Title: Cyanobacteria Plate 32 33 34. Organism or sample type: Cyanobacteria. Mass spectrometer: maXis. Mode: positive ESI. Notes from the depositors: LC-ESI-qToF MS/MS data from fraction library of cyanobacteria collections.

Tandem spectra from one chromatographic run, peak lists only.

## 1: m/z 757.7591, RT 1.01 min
mz;Int. [%]
117.091;5
175.133;4
389.249;5
433.275;6
447.293;4
489.318;4
491.317;5
505.333;9
540.356;5
549.359;7
563.374;11
607.402;6
621.418;7
665.440;9
666.447;5
679.459;8
709.472;6
723.482;9
724.486;5
737.499;6
752.006;4
752.262;7
752.507;6
754.257;10
754.507;5
755.273;4
755.526;5
757.760;100

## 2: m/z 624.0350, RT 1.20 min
mz;Int. [%]
331.952;5
351.959;3
353.956;4
393.970;7
415.973;4
455.990;6
475.994;3
477.991;6
540.007;12
558.017;8
622.028;100

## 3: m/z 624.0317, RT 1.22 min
mz;Int. [%]
204.974;4
289.943;4
331.954;3
351.960;4
393.967;3
413.974;5
415.970;4
475.993;4
477.989;7
540.007;11
558.013;3
622.029;100
624.036;4

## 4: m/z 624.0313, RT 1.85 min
mz;Int. [%]
246.921;3
331.950;5
351.958;6
393.969;7
413.978;3
415.973;3
455.988;5
475.989;5
477.989;6
540.005;13
558.016;5
622.029;100

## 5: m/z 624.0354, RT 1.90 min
mz;Int. [%]
274.938;3
289.942;4
311.946;4
352.945;3
373.959;4
393.968;7
413.981;6
415.971;6
475.995;4
477.991;4
540.005;12
541.002;3
558.015;8
622.029;100

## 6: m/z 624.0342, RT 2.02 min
mz;Int. [%]
289.943;5
290.924;4
331.954;7
351.955;4
393.970;7
413.973;7
415.974;4
455.985;5
475.993;6
477.992;6
540.005;12
558.012;5
622.028;100
624.029;4

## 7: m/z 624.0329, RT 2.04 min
mz;Int. [%]
247.930;3
287.945;4
289.946;5
331.956;4
351.961;4
354.940;3
373.960;3
391.976;5
393.973;6
395.964;3
413.976;6
415.968;7
475.998;3
477.988;4
540.006;11
558.014;6
622.029;100
624.034;6

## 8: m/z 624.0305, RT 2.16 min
mz;Int. [%]
125.991;3
186.961;3
230.931;3
248.914;3
289.945;6
290.926;3
331.957;4
351.957;6
393.967;8
413.977;4
455.989;3
477.989;9
540.006;14
558.014;8
622.030;100
622.119;4
624.030;4

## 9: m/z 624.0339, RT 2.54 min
mz;Int. [%]
204.969;3
206.970;3
269.936;3
311.947;4
333.948;4
351.956;4
393.975;9
395.970;4
413.974;5
414.981;3
455.986;8
475.993;14
477.986;9
540.005;14
558.017;5
622.028;100
624.036;7

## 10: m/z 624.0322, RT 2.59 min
mz;Int. [%]
289.938;5
290.926;5
329.957;4
331.954;3
351.959;4
373.966;3
393.969;8
413.977;6
455.984;5
477.988;5
540.005;18
558.013;6
622.030;100
624.033;4

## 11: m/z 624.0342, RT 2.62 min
mz;Int. [%]
245.938;3
289.950;3
353.951;3
393.968;7
413.975;3
415.970;4
455.988;4
477.988;8
540.004;16
558.014;5
622.028;100

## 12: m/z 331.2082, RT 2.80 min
mz;Int. [%]
107.086;9
149.059;9
151.071;9
165.129;8
167.107;8
253.103;6
329.153;8
329.192;8
331.209;100

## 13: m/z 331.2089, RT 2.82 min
mz;Int. [%]
145.104;4
253.103;4
329.195;13
331.209;100

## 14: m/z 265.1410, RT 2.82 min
mz;Int. [%]
105.066;8
109.063;6
123.115;8
129.073;5
161.097;11
163.111;5
185.113;26
186.116;5
193.117;9
205.086;5
219.137;6
247.078;9
247.138;6
263.124;8
265.141;100

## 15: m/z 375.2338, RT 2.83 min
mz;Int. [%]
107.087;3
156.100;3
163.131;4
191.110;3
195.096;5
218.099;3
229.077;5
247.087;4
257.959;5
297.127;4
373.214;12
375.235;100

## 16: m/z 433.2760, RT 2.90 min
mz;Int. [%]
109.101;7
121.069;3
125.060;3
133.100;5
155.082;3
179.104;3
195.102;4
209.123;3
237.112;7
263.123;11
275.125;4
375.233;3
431.198;3
431.256;6
433.276;100

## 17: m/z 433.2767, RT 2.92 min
mz;Int. [%]
109.101;3
137.095;5
145.065;6
145.100;3
165.055;6
173.097;3
195.100;5
217.159;5
219.099;7
263.129;6
264.131;4
353.166;6
375.136;3
431.209;7
431.264;20
433.277;100

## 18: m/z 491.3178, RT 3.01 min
mz;Int. [%]
133.104;6
161.096;5
195.103;10
215.140;5
221.118;7
221.156;8
245.113;9
247.088;6
247.138;6
249.148;23
251.125;22
252.131;6
263.126;11
429.218;5
471.220;7
471.304;5
488.299;35
489.212;9
489.247;6
489.299;20
491.318;100

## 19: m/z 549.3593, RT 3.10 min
mz;Int. [%]
109.102;4
135.079;4
149.057;6
165.126;5
191.143;6
241.129;6
249.160;7
295.128;4
458.270;4
505.279;5
547.245;11
547.283;7
549.360;100

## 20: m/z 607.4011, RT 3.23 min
mz;Int. [%]
109.105;8
163.111;4
183.083;6
257.121;6
425.159;10
427.166;9
429.214;6
605.350;5
607.404;100

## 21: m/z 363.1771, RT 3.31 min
mz;Int. [%]
119.086;9
121.098;9
130.076;5
135.114;7
137.057;4
139.077;4
147.085;5
163.111;24
181.122;100
182.124;25
185.114;5
221.116;10
261.144;6
361.159;16
361.237;9
363.181;20

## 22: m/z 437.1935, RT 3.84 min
mz;Int. [%]
143.084;5
151.099;5
165.129;5
307.128;8
437.193;100

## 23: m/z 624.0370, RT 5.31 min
mz;Int. [%]
393.971;3
455.989;3
540.003;11
558.013;3
622.029;100

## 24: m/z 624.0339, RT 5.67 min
mz;Int. [%]
475.991;4
540.004;13
558.015;3
622.029;100
624.030;5

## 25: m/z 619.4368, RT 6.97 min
mz;Int. [%]
265.941;22
269.940;25
290.920;14
331.956;39
333.947;32
349.966;24
351.962;28
352.947;18
393.969;46
413.979;26
414.958;27
415.977;35
455.990;38
475.984;26
477.988;26
478.996;25
540.004;64
541.013;18
558.011;40
619.431;100

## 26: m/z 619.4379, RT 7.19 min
mz;Int. [%]
246.921;26
310.008;25
311.948;30
329.959;24
331.958;35
351.966;35
353.944;24
373.969;36
393.971;29
395.979;43
411.978;33
413.977;54
455.986;71
456.088;26
475.999;75
477.989;100
540.002;61
558.017;47
619.433;95

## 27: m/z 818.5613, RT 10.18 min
mz;Int. [%]
115.075;52
117.091;61
161.118;33
173.116;28
175.134;28
205.143;44
219.159;28
233.176;32
389.248;26
433.279;47
447.290;34
491.320;44
535.346;29
540.355;31
549.356;39
563.377;42
607.407;35
620.409;26
621.418;43
651.429;53
665.444;41
709.472;42
723.484;50
767.512;38
781.524;27
811.539;34
812.543;26
818.560;100

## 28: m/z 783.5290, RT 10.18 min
mz;Int. [%]
115.076;32
117.092;48
173.119;33
175.135;36
219.159;33
233.174;35
389.253;33
433.276;56
447.292;47
482.316;29
491.321;32
505.336;34
549.360;49
550.366;30
563.376;49
607.403;51
608.407;35
621.420;39
651.425;30
665.445;46
679.459;35
709.474;34
723.489;58
780.804;30
781.043;34
781.530;45
781.790;39
783.531;100

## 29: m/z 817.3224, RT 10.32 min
mz;Int. [%]
103.076;45
115.075;56
117.091;76
161.118;57
173.119;43
175.134;56
186.123;57
219.158;40
231.160;41
389.251;40
433.279;58
447.293;50
504.323;39
505.334;66
549.365;100
564.388;51
591.383;37
593.388;38
607.404;64
621.420;53
651.431;61
665.445;80
709.471;59
723.490;73
767.511;55
781.524;64
813.068;39
817.319;65

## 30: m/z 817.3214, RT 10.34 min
mz;Int. [%]
115.075;31
157.103;46
161.116;57
173.117;57
175.133;65
389.251;36
447.291;49
491.319;46
505.339;33
533.346;35
549.359;61
563.380;69
593.390;42
607.404;59
621.412;30
665.442;100
695.457;30
709.470;65
723.484;60
753.502;42
767.512;38
768.516;34
781.528;46
811.535;33
813.823;32
814.560;30
814.616;40
817.326;94

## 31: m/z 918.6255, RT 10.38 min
mz;Int. [%]
103.077;19
115.074;28
117.092;31
175.133;32
187.130;17
205.143;17
437.775;15
447.292;17
475.307;16
491.321;15
503.240;16
535.348;15
548.346;18
591.260;100
591.376;16
592.263;41
607.483;15
609.259;14
665.448;18
677.298;42
678.296;24
679.455;15
695.456;15
709.468;28
737.973;15
781.528;19
839.575;16
916.144;14

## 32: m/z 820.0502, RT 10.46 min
mz;Int. [%]
115.075;28
117.091;21
157.119;14
161.117;13
175.133;13
446.287;15
491.317;15
505.336;18
540.359;16
549.359;35
593.386;20
607.402;26
621.415;17
665.445;25
679.457;13
709.468;26
723.484;22
767.512;18
781.527;16
783.536;13
811.542;14
817.076;17
817.318;33
817.576;32
817.825;21
818.076;18
818.314;36
820.052;100

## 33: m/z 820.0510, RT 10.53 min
mz;Int. [%]
101.060;10
117.092;18
161.118;10
175.133;9
313.196;9
446.286;9
447.292;12
477.302;9
491.318;13
505.337;9
549.359;16
563.380;13
593.389;9
607.404;18
621.419;17
651.429;13
665.444;17
709.469;13
723.488;11
753.496;11
781.529;22
783.279;9
817.077;11
817.321;25
817.575;17
817.820;9
818.316;24
820.054;100

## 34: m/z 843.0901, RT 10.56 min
mz;Int. [%]
115.076;85
117.092;65
143.106;56
161.117;62
173.117;100
175.134;74
179.115;52
219.158;60
491.318;57
505.333;54
549.358;62
563.377;67
593.386;68
607.402;73
651.437;77
665.448;92
695.453;75
709.474;70
710.473;46
723.482;73
753.493;47
767.513;53
811.543;59
825.556;64
839.818;46
840.572;57
841.588;55
843.084;77

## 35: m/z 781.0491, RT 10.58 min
mz;Int. [%]
117.092;34
161.117;34
175.134;55
179.114;36
233.174;34
433.279;43
447.292;61
491.318;43
505.333;43
540.350;33
549.363;45
563.372;68
607.404;67
621.417;47
622.422;38
651.429;39
652.428;40
665.443;100
666.448;42
677.446;32
679.456;46
709.467;37
723.489;96
737.502;48
767.514;51
778.526;43
779.530;38
781.049;79

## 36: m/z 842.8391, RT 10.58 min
mz;Int. [%]
103.075;39
115.076;48
117.091;47
147.101;40
161.118;38
173.118;52
175.133;36
219.160;46
389.251;43
433.281;46
511.343;33
549.357;61
563.377;51
593.389;33
607.405;49
621.414;50
651.429;51
665.444;78
666.441;38
679.456;37
695.449;42
709.470;63
723.487;47
767.510;42
781.529;41
811.538;35
839.568;49
842.843;100

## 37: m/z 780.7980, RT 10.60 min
mz;Int. [%]
115.076;52
117.092;98
147.104;31
161.117;37
175.132;34
375.236;31
389.252;41
447.294;43
460.303;34
491.319;62
505.335;65
533.351;37
549.364;58
563.375;65
593.386;43
607.402;60
621.416;64
651.430;51
665.444;100
679.458;60
709.470;52
723.486;80
737.501;41
738.504;31
767.512;47
777.783;40
778.530;39
780.800;74

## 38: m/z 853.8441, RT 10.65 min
mz;Int. [%]
103.077;41
115.076;60
117.091;100
147.102;46
161.117;92
175.133;67
233.176;42
331.211;47
433.276;45
497.319;39
505.332;41
549.361;55
593.385;43
607.403;65
608.411;57
621.418;58
637.412;39
651.431;57
665.445;51
709.467;74
721.472;43
723.487;57
753.496;71
767.514;40
795.539;42
809.046;45
825.561;55
839.574;49

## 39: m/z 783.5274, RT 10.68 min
mz;Int. [%]
117.092;10
175.133;12
233.174;11
433.278;11
447.291;17
491.318;11
505.330;12
549.360;13
563.375;16
569.373;12
593.383;13
607.400;25
621.417;17
651.430;13
665.445;19
666.446;10
709.469;14
723.486;14
746.757;10
778.028;10
780.023;14
780.549;10
780.794;14
781.048;19
781.305;14
781.531;20
781.786;34
783.530;100

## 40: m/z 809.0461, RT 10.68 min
mz;Int. [%]
101.059;21
115.075;27
117.091;19
157.120;27
161.118;36
175.134;30
389.251;34
447.290;27
491.316;41
549.359;29
550.363;22
563.376;21
607.400;34
621.419;19
651.426;27
665.446;48
679.460;26
709.472;32
723.487;37
767.515;24
768.515;20
781.531;21
805.538;21
806.314;21
806.573;21
806.816;19
807.300;44
809.046;100

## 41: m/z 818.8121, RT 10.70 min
mz;Int. [%]
103.076;32
115.076;28
117.091;57
161.118;33
175.133;35
179.116;26
447.292;41
491.318;49
505.333;34
535.345;24
549.362;41
562.373;33
563.376;27
593.389;25
606.398;25
607.403;69
621.415;57
651.434;25
665.444;48
679.458;29
709.472;38
723.486;39
753.495;30
767.511;34
781.534;26
816.566;26
817.071;25
818.814;100

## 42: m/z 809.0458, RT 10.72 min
mz;Int. [%]
115.076;35
117.092;25
161.118;27
173.116;32
175.133;28
233.175;31
482.312;21
491.318;28
505.333;30
535.347;26
549.361;32
593.391;22
607.401;33
621.420;20
651.424;30
652.437;20
665.447;35
666.449;26
709.473;24
723.487;34
724.492;20
753.495;19
767.510;25
781.529;27
805.782;24
806.310;28
807.309;33
809.047;100

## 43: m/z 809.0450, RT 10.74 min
mz;Int. [%]
115.076;20
117.092;23
161.117;18
173.118;20
175.133;30
219.159;21
233.174;19
389.250;21
447.289;22
491.321;19
505.333;20
511.337;20
549.364;23
563.379;18
607.402;35
621.414;23
651.432;33
665.440;25
709.470;26
723.486;21
767.515;20
781.529;21
805.294;21
806.319;34
806.565;42
806.815;21
807.304;54
809.046;100

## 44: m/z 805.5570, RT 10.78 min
mz;Int. [%]
103.075;45
117.091;72
161.118;41
175.133;71
179.115;64
186.123;43
433.276;48
491.319;89
505.331;78
540.361;42
549.357;93
562.369;41
563.376;64
593.385;55
607.402;100
621.416;65
651.431;46
665.440;70
679.462;58
709.469;44
723.487;57
724.484;42
767.511;42
781.525;75
802.556;46
803.299;44
804.052;43
805.559;50

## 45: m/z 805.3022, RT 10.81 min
mz;Int. [%]
115.076;33
117.091;57
161.118;34
173.117;48
175.135;44
208.135;32
219.158;31
233.177;38
389.253;39
475.309;29
491.316;51
505.338;50
549.363;30
563.373;31
607.402;43
621.419;31
651.430;54
665.441;100
666.451;36
679.461;28
709.469;36
723.484;54
724.492;27
767.505;42
768.512;36
781.526;37
803.562;29
805.297;42

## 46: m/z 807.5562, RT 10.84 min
mz;Int. [%]
115.076;42
117.091;55
143.108;40
161.118;44
175.134;46
389.249;34
433.277;49
491.316;47
505.333;40
549.361;57
563.377;40
569.375;33
593.390;33
607.402;49
651.427;34
665.445;96
679.462;36
695.453;35
709.475;50
723.486;60
767.516;34
768.518;34
781.532;41
782.533;37
805.053;38
805.294;45
805.554;38
807.557;100

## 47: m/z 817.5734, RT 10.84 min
mz;Int. [%]
115.075;68
117.092;65
161.120;38
173.117;57
175.132;45
233.175;40
389.252;39
492.321;37
505.336;53
549.361;60
561.364;40
563.375;49
593.387;62
607.404;53
621.418;52
651.427;83
665.445;72
679.464;51
709.473;67
723.485;50
753.492;47
767.513;50
781.527;56
811.540;37
813.310;50
814.315;53
814.815;52
817.575;100

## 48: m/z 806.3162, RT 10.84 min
mz;Int. [%]
115.078;49
117.092;63
161.117;100
173.117;45
175.132;52
219.160;36
233.174;55
491.322;39
505.331;56
533.348;35
549.359;53
563.374;35
607.402;56
620.412;40
621.416;43
651.426;52
665.442;81
666.458;36
679.455;39
709.469;64
723.487;63
737.497;37
753.498;37
767.515;46
781.529;60
803.304;37
803.553;36
806.319;70

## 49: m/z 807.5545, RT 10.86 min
mz;Int. [%]
115.076;46
117.092;51
173.116;29
175.133;38
375.233;25
389.252;31
433.273;30
447.293;56
491.318;50
505.329;33
549.361;43
563.377;26
593.387;27
607.402;59
651.426;31
652.426;28
665.443;65
679.460;25
709.465;33
723.486;52
767.509;34
768.509;40
781.525;42
805.042;28
805.292;39
805.544;37
805.797;28
807.554;100

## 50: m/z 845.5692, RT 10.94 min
mz;Int. [%]
103.075;12
117.092;16
175.133;13
491.320;17
505.330;10
549.361;15
584.382;10
593.386;10
607.405;17
651.427;11
652.428;10
665.446;13
666.443;11
709.471;17
723.490;12
767.509;11
781.529;17
782.531;10
825.553;9
826.560;11
839.566;12
842.586;13
842.843;20
843.096;21
843.341;12
843.587;9
843.836;27
845.571;100

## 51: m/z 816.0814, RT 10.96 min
mz;Int. [%]
117.091;66
161.117;43
173.119;58
233.173;75
389.252;60
447.292;53
475.310;43
491.316;63
504.336;42
549.363;84
561.365;43
562.371;43
563.380;100
593.388;80
607.402;65
621.422;71
651.429;71
665.446;70
709.475;64
723.489;80
724.489;57
753.495;61
767.516;60
772.256;42
781.531;55
811.540;43
813.063;61
813.313;69
